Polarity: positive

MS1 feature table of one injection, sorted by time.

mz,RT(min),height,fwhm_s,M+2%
704.527,12.08,3.0e1,9,-
143.961,12.08,3.0e1,7,-
485.388,12.08,4.5e1,4,-
573.442,12.08,3.1e1,9,-
140.999,12.09,3.2e1,19,-
366.317,12.10,5.3e1,6,-
140.995,12.10,3.5e1,9,-
380.323,12.10,3.2e1,5,-
468.384,12.10,2.8e1,8,-
335.278,12.11,6.3e1,5,-
153.954,12.11,2.9e1,19,-
586.454,12.12,3.1e1,13,-
498.404,12.13,4.9e1,21,-
616.463,12.14,4.9e1,20,-
468.386,12.14,3.5e1,4,-
115.966,12.15,4.0e1,45,-
572.434,12.17,9.0e1,2,-
454.374,12.18,6.8e1,25,-
141.962,12.18,4.8e1,9,-
128.953,12.18,3.2e1,29,-
143.959,12.18,3.1e1,5,-
113.015,12.19,3.1e1,21,-
573.438,12.20,2.9e1,9,-
184.988,12.21,5.4e1,9,-
380.328,12.21,4.6e1,5,-
335.281,12.22,7.0e1,16,-
424.354,12.23,3.4e1,9,-
542.424,12.24,4.6e1,14,-
410.349,12.25,7.1e1,28,-
186.964,12.26,5.1e1,9,-
336.297,12.27,3.3e1,5,-
184.985,12.28,6.1e1,7,-
366.320,12.30,6.1e1,20,-
396.335,12.30,6.8e1,15,-
441.362,12.30,5.0e1,13,-
600.471,12.30,3.8e1,18,-
424.350,12.30,3.7e1,3,-
445.322,12.30,3.4e1,7,-
349.299,12.30,2.8e1,7,-
454.372,12.31,7.2e1,10,-
